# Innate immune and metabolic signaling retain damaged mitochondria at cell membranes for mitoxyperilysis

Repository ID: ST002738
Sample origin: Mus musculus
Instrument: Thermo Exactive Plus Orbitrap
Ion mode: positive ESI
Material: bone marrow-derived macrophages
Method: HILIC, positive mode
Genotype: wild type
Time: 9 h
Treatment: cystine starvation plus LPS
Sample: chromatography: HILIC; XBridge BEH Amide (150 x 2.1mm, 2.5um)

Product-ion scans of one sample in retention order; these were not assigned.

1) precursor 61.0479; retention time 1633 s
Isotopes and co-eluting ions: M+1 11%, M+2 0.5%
* 61.0416/169
* 61.0479/1000

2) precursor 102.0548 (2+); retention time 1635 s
* 56.0498/1000
* 57.0701/72
* 58.0735/57
* 60.0446/94
* 74.0600/53
* 84.0443/339
* 84.0808/28
* 102.0549/232

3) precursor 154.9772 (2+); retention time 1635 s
* 55.0545/20
* 67.0543/101
* 69.9610/102
* 71.9403/20
* 81.0698/25
* 109.1012/73
* 113.9505/36
* 131.9613/674
* 149.9719/1000
* 154.9771/42
* 167.9824/80
* 172.9878/39

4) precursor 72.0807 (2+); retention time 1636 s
* 55.0545/86
* 57.0576/27
* 72.0808/1000

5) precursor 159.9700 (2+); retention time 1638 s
* 59.9305/69
* 77.9406/42
* 95.9513/64
* 100.9567/27
* 116.9719/23
* 118.9673/1000
* 133.9907/79
* 136.9540/88
* 154.9646/427
* 172.9751/64
* 177.9807/40

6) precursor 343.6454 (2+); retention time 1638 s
* 57.0701/37
* 58.0654/41
* 70.0652/45
* 74.0600/191
* 82.0651/22
* 85.0283/48
* 86.0600/368
* 87.0633/24
* 98.0600/114
* 110.0599/58
* 112.0756/31
* 139.0025/222
* 140.0705/39
* 157.0131/326
* 158.0811/96
* 176.0917/253
* 177.0951/40
* 186.0872/37
* 204.0978/32
* 221.1242/112
* 246.1192/171
* 247.1231/22
* 263.1457/1000
* 264.1501/118
* 291.1407/50
* 321.1512/25
* 510.1976/29

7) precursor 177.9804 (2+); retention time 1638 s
* 59.9304/36
* 77.9407/30
* 88.0216/75
* 95.9512/39
* 118.9673/1000
* 133.9908/353
* 135.9700/633
* 136.9540/155
* 136.9778/51
* 153.9805/336
* 154.9645/466
* 159.9699/114
* 172.9755/92
* 177.9805/487
* 195.9908/68

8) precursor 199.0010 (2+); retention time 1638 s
* 55.0545/31
* 69.0699/263
* 74.0964/87
* 83.0855/26
* 97.1011/20
* 98.9612/21
* 98.9754/66
* 107.0856/27
* 111.1168/141
* 116.9719/817
* 121.1009/22
* 131.9954/376
* 134.9588/59
* 152.9693/265
* 157.9745/253
* 175.9852/1000

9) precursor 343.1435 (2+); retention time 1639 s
* 57.0701/35
* 58.0654/44
* 70.0652/39
* 74.0600/183
* 85.0284/44
* 86.0600/348
* 98.0600/108
* 110.0601/71
* 112.0756/26
* 139.0025/242
* 140.0706/40
* 157.0131/341
* 158.0811/90
* 176.0917/262
* 186.0872/38
* 190.0534/23
* 204.0976/31
* 221.1242/116
* 246.1193/173
* 263.1458/1000
* 264.1497/52
* 291.1409/52
* 321.1509/35
* 510.1972/32

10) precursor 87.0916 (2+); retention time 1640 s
* 53.0389/14
* 59.0494/29
* 59.0606/39
* 70.0651/584
* 72.9371/18
* 87.0916/1000
* 90.9476/20

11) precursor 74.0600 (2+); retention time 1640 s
* 56.0498/164
* 57.0338/277
* 74.0600/1000

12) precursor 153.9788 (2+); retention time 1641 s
* 68.9626/243
* 70.9418/58
* 86.9731/115
* 88.9523/61
* 94.9674/60
* 109.9890/352
* 127.9996/111
* 130.9629/753
* 135.9701/28
* 148.9735/1000
* 153.9792/105
* 166.9840/29
* 171.9892/62

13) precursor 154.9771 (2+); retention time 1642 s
* 55.0545/22
* 67.0543/118
* 69.9610/97
* 71.9402/25
* 81.0699/35
* 109.1012/63
* 113.9507/39
* 131.9613/778
* 149.9719/1000
* 154.9773/38
* 167.9825/59
* 172.9879/33

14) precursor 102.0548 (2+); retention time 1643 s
* 56.0498/1000
* 57.0701/60
* 58.0735/53
* 60.0446/103
* 74.0600/58
* 84.0443/313
* 84.0808/21
* 102.0549/234

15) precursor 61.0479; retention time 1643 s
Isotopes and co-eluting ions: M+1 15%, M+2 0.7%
* 61.0416/184
* 61.0479/1000

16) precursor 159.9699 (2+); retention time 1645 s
* 59.9304/68
* 77.9407/41
* 95.9513/56
* 100.9565/27
* 116.9718/21
* 118.9673/1000
* 133.9908/90
* 136.9541/79
* 154.9646/348
* 172.9751/65
* 177.9805/49

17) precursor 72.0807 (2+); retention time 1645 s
* 55.0546/62
* 57.0576/26
* 72.0808/1000

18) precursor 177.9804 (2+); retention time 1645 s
* 59.9304/57
* 77.9407/54
* 88.0215/81
* 95.9513/54
* 100.9567/38
* 118.9673/1000
* 133.9908/296
* 135.9701/627
* 136.9541/129
* 136.9779/62
* 153.9806/354
* 154.9646/515
* 159.9699/110
* 172.9752/86
* 177.9806/571
* 195.9911/60

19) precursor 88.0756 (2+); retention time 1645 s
* 56.0497/8
* 60.0446/24
* 70.0652/355
* 71.0492/19
* 71.0685/35
* 72.9980/38
* 88.0757/1000

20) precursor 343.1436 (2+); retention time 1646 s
* 57.0701/35
* 58.0654/36
* 70.0652/44
* 74.0600/179
* 85.0284/36
* 86.0600/350
* 98.0600/100
* 110.0600/61
* 112.0757/25
* 139.0026/233
* 140.0706/36
* 157.0131/370
* 158.0811/95
* 176.0917/252
* 186.0873/32
* 204.0979/24
* 221.1242/119
* 246.1193/173
* 263.1458/1000
* 264.1499/42
* 291.1406/47
* 321.1509/29
* 510.1977/40

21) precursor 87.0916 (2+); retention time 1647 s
* 59.0494/34
* 59.0607/45
* 70.0652/585
* 72.9371/18
* 87.0917/1000
* 90.9476/21

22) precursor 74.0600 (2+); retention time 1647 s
* 56.0498/189
* 57.0338/291
* 74.0600/1000

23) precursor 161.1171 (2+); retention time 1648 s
* 57.0701/78
* 59.0606/24
* 60.0446/21
* 72.0808/30
* 87.0440/418
* 101.0083/190
* 105.0697/27
* 118.9674/114
* 119.0189/1000
* 119.0855/41
* 119.9674/250
* 119.9710/72
* 133.0646/221
* 133.1012/40
* 137.0295/297
* 143.0357/82
* 144.1020/30
* 154.9648/84
* 155.9649/91
* 179.0399/30

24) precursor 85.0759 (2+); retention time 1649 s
* 51.7246/13
* 54.2060/17
* 56.3162/12
* 57.0338/18
* 57.3116/14
* 58.0654/154
* 60.3095/14
* 60.4881/12
* 66.5227/14
* 67.0543/81
* 68.0496/381
* 78.9522/13
* 79.8332/13
* 81.4382/13
* 85.0760/1000
* 89.9458/15
* 92.0406/14
* 98.4414/17
* 101.8558/15
* 102.7132/16

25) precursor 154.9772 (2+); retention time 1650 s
* 67.0543/91
* 69.9610/84
* 71.9402/26
* 95.0855/21
* 109.1012/54
* 113.9506/32
* 131.9613/736
* 149.9719/1000
* 154.9773/39
* 167.9825/52
* 172.9880/30

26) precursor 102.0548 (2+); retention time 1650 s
* 56.0498/1000
* 57.0702/62
* 58.0654/20
* 58.0735/62
* 59.0606/23
* 60.0446/101
* 74.0600/49
* 84.0444/304
* 84.0807/23
* 102.0549/232

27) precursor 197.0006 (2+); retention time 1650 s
* 57.0701/23
* 70.9579/92
* 72.9371/21
* 88.9683/67
* 95.0856/21
* 111.9844/645
* 113.9638/40
* 129.9950/236
* 132.9583/568
* 150.9689/1000
* 155.9742/862
* 173.9848/737

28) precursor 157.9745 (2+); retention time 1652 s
* 57.9350/73
* 75.9452/40
* 93.9558/64
* 98.9611/30
* 98.9753/115
* 116.9718/1000
* 131.9953/101
* 134.9585/86
* 134.9964/58
* 152.9691/397
* 170.9796/66
* 175.9851/49

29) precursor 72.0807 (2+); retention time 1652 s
* 55.0545/55
* 57.0576/17
* 72.0808/1000

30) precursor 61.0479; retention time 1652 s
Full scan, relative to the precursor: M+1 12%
* 61.0416/177
* 61.0479/1000

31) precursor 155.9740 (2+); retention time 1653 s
* 70.9579/326
* 72.9371/91
* 88.9683/72
* 90.9476/35
* 111.9843/378
* 114.9474/27
* 129.9949/72
* 132.9582/1000
* 150.9687/794
* 155.9741/84
* 173.9847/60

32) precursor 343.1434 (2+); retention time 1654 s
* 57.0701/42
* 58.0653/40
* 70.0651/39
* 74.0600/178
* 85.0283/41
* 86.0599/325
* 98.0600/89
* 110.0600/67
* 112.0757/25
* 139.0025/277
* 140.0706/38
* 157.0130/405
* 158.0810/87
* 176.0916/250
* 186.0872/35
* 204.0977/23
* 221.1241/117
* 246.1192/172
* 263.1457/1000
* 264.1500/49
* 291.1404/54
* 321.1505/25
* 510.1971/36

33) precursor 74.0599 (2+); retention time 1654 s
* 56.0497/179
* 57.0338/275
* 74.0600/1000

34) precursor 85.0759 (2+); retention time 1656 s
* 50.5460/15
* 51.7311/13
* 52.4722/16
* 56.0496/23
* 57.0701/38
* 58.0653/143
* 60.9377/15
* 65.4409/14
* 66.0817/15
* 67.0544/124
* 68.0495/307
* 68.3193/15
* 68.7795/17
* 70.1721/13
* 74.4476/16
* 75.8696/16
* 76.7946/14
* 79.1275/17
* 85.0760/1000

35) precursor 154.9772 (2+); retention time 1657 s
* 55.0545/20
* 67.0543/97
* 69.9610/99
* 71.9402/22
* 81.0698/31
* 95.0855/22
* 109.1012/59
* 113.9509/27
* 131.9613/714
* 149.9719/1000
* 154.9771/36
* 167.9824/63
* 172.9876/26

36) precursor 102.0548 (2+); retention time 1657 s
* 56.0498/1000
* 57.0702/59
* 58.0735/56
* 60.0446/108
* 74.0600/52
* 84.0444/306
* 102.0549/227

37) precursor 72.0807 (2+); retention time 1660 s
* 55.0545/52
* 57.0575/16
* 72.0807/1000

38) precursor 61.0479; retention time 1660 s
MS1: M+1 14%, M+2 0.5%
* 61.0416/173
* 61.0479/1000

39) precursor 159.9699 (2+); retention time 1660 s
* 59.9304/67
* 77.9406/41
* 95.9513/56
* 100.9565/34
* 101.0082/75
* 116.9718/26
* 118.0348/82
* 118.9673/1000
* 119.0189/297
* 124.0242/60
* 128.9628/21
* 133.9907/95
* 136.0453/59
* 136.9540/96
* 137.0294/92
* 142.0348/670
* 154.9645/408
* 172.9751/53
* 177.9805/41
* 178.0559/273

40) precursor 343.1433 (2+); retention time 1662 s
* 57.0701/63
* 58.0654/57
* 60.0558/24
* 70.0651/55
* 74.0600/207
* 85.0283/44
* 86.0599/372
* 98.0600/100
* 110.0599/83
* 111.0075/27
* 112.0756/36
* 139.0025/419
* 140.0706/46
* 157.0130/427
* 158.0810/78
* 176.0916/213
* 186.0873/47
* 190.0530/26
* 203.1135/26
* 204.0979/59
* 221.1241/166
* 246.1192/271
* 261.0302/27
* 263.1457/1000
* 264.1505/36
* 291.1401/39
